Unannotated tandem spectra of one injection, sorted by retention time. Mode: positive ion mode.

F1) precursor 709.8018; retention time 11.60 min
[365.138:7] [686.806:85] [687.141:100] [687.474:61] [687.808:33] [688.145:10] [688.479:3] [706.154:3] [706.487:3] [707.494:6].

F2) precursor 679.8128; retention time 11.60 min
[90.977:5] [117.090:5] [157.103:8] [158.963:8] [175.132:6] [186.125:7] [215.150:7] [226.951:6] [233.177:7] [313.203:5] [331.213:7] [337.107:49] [338.108:7] [351.227:8] [365.137:100] [366.140:20] [380.248:15] [380.746:9] [389.250:10] [409.269:18] [409.773:6] [438.290:25] [438.793:14] [447.294:12] [467.311:24] [467.815:11] [496.329:13] [505.333:10] [525.351:8] [525.853:5] [545.869:5] [554.873:4] [632.442:5] [676.784:5] [677.138:5] [677.467:10].

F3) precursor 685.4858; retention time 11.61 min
[313.197:58] [389.250:70] [409.270:89] [438.289:96] [438.789:90] [447.292:90] [467.302:66] [496.328:58] [496.830:66] [505.329:100] [621.422:73] [679.465:75] [683.916:69].

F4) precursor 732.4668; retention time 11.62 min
[90.977:4] [129.989:3] [158.965:6] [216.920:3] [226.952:32] [265.961:7] [362.928:8] [663.471:3] [686.139:3] [686.807:85] [686.975:4] [687.141:100] [687.254:3] [687.347:3] [687.474:64] [687.809:31] [688.149:13] [688.478:6] [706.145:6] [706.470:3] [710.067:3] [724.650:3] [729.813:3] [730.161:20] [730.495:32] [730.832:22].

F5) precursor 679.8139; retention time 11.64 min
[90.976:7] [117.090:10] [157.103:7] [158.961:8] [175.132:12] [226.950:17] [313.200:8] [337.106:50] [338.107:7] [342.217:7] [351.227:7] [365.137:100] [366.141:25] [371.241:8] [380.246:14] [380.749:10] [389.249:14] [409.272:21] [409.773:14] [438.291:30] [438.794:7] [447.297:16] [467.308:29] [467.806:13] [487.330:6] [496.330:15] [496.835:7] [505.336:8] [524.349:7] [525.349:12] [554.376:6] [563.378:7] [583.396:6] [621.419:8] [677.476:10] [677.612:6].

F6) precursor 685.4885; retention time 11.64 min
[226.952:71] [409.270:100] [438.289:69] [447.290:83] [467.312:73] [496.329:62] [505.333:68] [525.358:62] [554.374:53] [563.379:56] [679.469:66] [680.467:46] [682.237:65].

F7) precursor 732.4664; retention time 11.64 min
[90.976:3] [129.986:3] [158.964:6] [216.921:3] [226.953:30] [265.962:7] [362.926:7] [663.457:4] [686.808:87] [687.141:100] [687.390:5] [687.475:61] [687.810:35] [688.133:13] [688.481:3] [699.981:4] [706.152:9] [706.487:9] [706.826:7] [707.164:3] [718.512:3] [729.490:7] [729.835:4] [730.090:5] [730.164:30] [730.498:26] [730.633:3] [730.832:27].

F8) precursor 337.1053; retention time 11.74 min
[335.180:10] [337.105:100].

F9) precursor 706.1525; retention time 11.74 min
[90.977:3] [158.964:11] [226.952:47] [227.957:2] [294.940:2] [362.925:4] [365.137:11] [366.138:2] [430.917:2] [686.806:94] [687.140:100] [687.475:61] [687.809:23] [688.146:7] [706.152:78].

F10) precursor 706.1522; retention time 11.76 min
[90.976:6] [158.964:15] [226.951:45] [227.955:3] [294.939:2] [362.929:6] [365.137:10] [430.915:2] [686.688:2] [686.808:84] [687.141:80] [687.475:49] [687.809:20] [688.147:7] [688.471:2] [704.600:2] [706.152:100].

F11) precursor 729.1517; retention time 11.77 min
[158.963:4] [226.954:23] [252.961:3] [685.440:8] [686.444:9] [686.809:50] [687.143:60] [687.473:29] [687.807:13] [688.134:4] [701.308:3] [705.481:48] [705.818:36] [706.155:95] [706.402:6] [706.483:100] [706.565:5] [706.823:59] [707.153:28] [707.496:13] [707.818:6] [710.494:4] [725.495:12] [726.010:4] [726.606:4] [727.284:6] [727.450:7].

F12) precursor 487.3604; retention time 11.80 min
[90.978:5] [129.987:3] [158.963:8] [217.085:3] [485.347:4] [487.362:100].

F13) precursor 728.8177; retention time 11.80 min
[90.975:3] [129.990:3] [226.953:7] [255.931:2] [265.962:2] [685.437:5] [686.441:2] [686.807:26] [687.144:24] [687.476:18] [687.800:2] [688.137:4] [705.486:21] [705.704:2] [705.817:23] [706.152:80] [706.354:3] [706.487:100] [706.822:65] [706.983:2] [707.156:33] [707.497:15] [707.819:4] [708.162:2] [710.475:2] [710.728:3] [718.476:2] [725.503:6] [725.589:5] [725.834:5] [726.488:2] [726.636:2] [727.297:3].

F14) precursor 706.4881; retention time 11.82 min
[90.976:2] [158.964:5] [226.951:12] [227.955:1] [265.960:1] [294.944:1] [362.924:1] [365.135:4] [366.139:1] [389.254:1] [438.291:1] [686.805:17] [687.140:17] [687.475:9] [687.810:4] [688.150:1] [688.461:1] [704.601:1] [706.488:100].

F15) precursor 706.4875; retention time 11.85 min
[90.976:1] [158.964:3] [226.951:9] [362.927:1] [365.137:3] [366.141:1] [686.804:7] [687.143:6] [687.473:3] [687.806:2] [688.137:1] [706.488:100].

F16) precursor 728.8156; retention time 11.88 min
[226.951:5] [686.808:4] [705.819:4] [706.152:87] [706.367:2] [706.487:100] [706.822:79] [707.156:36] [707.489:15] [707.823:4] [725.172:3] [725.498:4] [725.834:2].

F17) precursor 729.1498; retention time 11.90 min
[226.951:3] [685.434:2] [705.474:2] [705.815:2] [706.152:85] [706.396:2] [706.488:100] [706.733:3] [706.823:74] [707.154:34] [707.490:13] [707.821:5] [725.498:4] [725.830:3] [726.162:2].

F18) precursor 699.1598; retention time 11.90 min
[90.976:6] [158.964:21] [226.951:100] [227.961:2] [294.938:5] [313.199:3] [362.925:13] [380.245:5] [380.754:2] [389.254:5] [409.269:6] [409.769:3] [430.915:6] [438.294:7] [438.796:4] [447.293:7] [448.295:2] [458.303:2] [467.314:6] [467.815:4] [468.316:3] [496.329:6] [496.833:4] [524.347:3] [525.347:6] [554.367:3] [621.416:2] [679.459:3] [680.604:4] [681.609:3] [695.989:3] [696.142:5] [696.478:4] [696.567:3] [696.666:7] [696.797:6].

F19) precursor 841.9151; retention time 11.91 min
[90.977:3] [158.963:10] [226.951:90] [227.953:3] [265.962:6] [294.940:9] [362.927:30] [363.933:3] [430.914:31] [498.902:6] [566.890:6] [706.155:3] [706.492:2] [706.824:2] [783.551:5] [783.886:10] [784.216:10] [784.548:4] [823.059:2] [823.330:2] [839.056:3] [839.570:4] [841.921:100].

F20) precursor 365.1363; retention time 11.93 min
[90.976:77] [158.964:50] [226.952:22] [243.100:7] [365.137:100].

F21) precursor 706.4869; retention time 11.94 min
[158.965:1] [226.951:4] [365.136:1] [687.139:1] [706.487:100].

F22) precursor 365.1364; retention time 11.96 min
[90.976:100] [105.035:3] [129.989:3] [158.964:67] [226.951:22] [243.099:4] [363.220:4] [365.137:99].

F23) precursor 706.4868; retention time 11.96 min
[158.964:1] [226.951:4] [365.136:1] [706.488:100].

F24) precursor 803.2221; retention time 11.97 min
[90.978:4] [158.962:7] [226.951:25] [265.964:6] [352.897:2] [362.924:7] [430.912:3] [525.356:3] [706.142:2] [706.505:2] [706.835:2] [778.203:2] [783.544:86] [783.649:2] [783.775:4] [783.877:91] [784.033:3] [784.217:61] [784.545:25] [784.699:3] [784.883:10] [785.220:4] [794.544:2] [800.518:2] [800.798:2] [801.307:3] [801.549:3] [803.223:100].

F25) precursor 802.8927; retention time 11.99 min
[90.975:3] [158.964:11] [226.952:26] [227.958:2] [256.963:2] [265.966:6] [294.934:3] [430.919:3] [467.306:2] [525.353:2] [706.155:2] [706.493:5] [706.834:2] [707.154:2] [783.151:2] [783.543:82] [783.781:6] [783.880:77] [784.211:41] [784.303:4] [784.548:23] [784.875:11] [785.189:2] [800.526:3] [801.319:2] [802.890:100].

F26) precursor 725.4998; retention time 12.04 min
[226.951:3] [706.153:95] [706.354:2] [706.488:100] [706.821:58] [707.158:24] [707.491:9] [725.497:23].

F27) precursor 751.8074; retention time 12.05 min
[158.962:4] [216.920:6] [226.951:17] [243.943:3] [329.236:3] [352.898:4] [706.074:4] [706.154:100] [706.489:96] [706.729:3] [706.821:69] [707.155:26] [707.497:17] [707.821:3] [725.156:3] [725.500:8] [725.828:10] [726.184:6] [726.492:5] [736.490:3] [736.760:3] [738.511:4] [738.792:4] [748.272:4] [748.509:3] [748.629:4] [749.511:19] [749.620:3] [749.765:7] [749.842:23] [750.008:5] [750.111:3] [750.181:24] [750.264:4].

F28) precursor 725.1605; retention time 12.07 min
[158.962:2] [226.953:4] [706.152:100] [706.487:93] [706.821:62] [707.159:25] [707.492:6] [725.165:25].

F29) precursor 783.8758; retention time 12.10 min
[158.964:4] [226.951:11] [242.926:1] [243.941:3] [362.929:2] [379.920:2] [398.878:2] [420.858:1] [430.914:1] [447.899:2] [466.860:2] [488.843:1] [534.850:1] [556.823:1] [706.153:1] [706.482:4] [706.824:2] [707.180:1] [725.496:1] [780.522:1] [781.523:2] [781.623:1] [783.876:100].

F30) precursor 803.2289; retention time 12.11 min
[90.976:2] [129.986:1] [158.963:3] [226.951:15] [265.964:2] [294.944:2] [362.924:2] [409.270:1] [430.917:1] [554.374:1] [706.168:1] [706.820:1] [736.492:1] [738.513:1] [765.327:2] [783.546:14] [783.773:1] [783.878:16] [784.215:14] [784.542:7] [784.887:2] [785.556:2] [800.802:1] [801.047:1] [801.558:1] [803.226:100].

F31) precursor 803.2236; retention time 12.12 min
[90.976:2] [158.964:4] [226.951:15] [243.939:2] [294.942:1] [362.926:2] [398.875:1] [430.914:1] [525.351:1] [706.150:2] [725.516:1] [736.484:1] [738.510:2] [783.544:11] [783.876:12] [784.210:10] [784.547:5] [784.887:1] [785.217:2] [788.742:1] [800.359:1] [800.544:2] [800.817:1] [801.057:2] [803.226:100].

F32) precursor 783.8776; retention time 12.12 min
[90.975:2] [158.963:3] [218.922:2] [226.952:17] [243.939:4] [308.903:2] [311.934:2] [312.092:2] [330.892:2] [362.927:2] [379.919:2] [398.873:2] [420.856:2] [430.918:2] [447.907:2] [466.860:3] [534.851:3] [556.841:2] [706.157:3] [725.846:2] [770.841:2] [780.528:2] [781.503:2] [781.552:2] [781.660:2] [783.878:100].

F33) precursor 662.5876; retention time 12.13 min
[90.976:3] [158.966:3] [226.953:10] [252.876:2] [320.865:3] [380.334:4] [381.328:2] [660.577:3] [662.591:100].

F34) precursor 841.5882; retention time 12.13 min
[90.975:4] [158.964:13] [226.951:100] [227.951:3] [294.940:9] [337.102:3] [362.927:33] [363.934:3] [430.913:26] [498.900:6] [566.884:2] [839.574:5] [841.585:45].

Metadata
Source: Homo sapiens
Mass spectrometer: impact
Material: Stool
Method: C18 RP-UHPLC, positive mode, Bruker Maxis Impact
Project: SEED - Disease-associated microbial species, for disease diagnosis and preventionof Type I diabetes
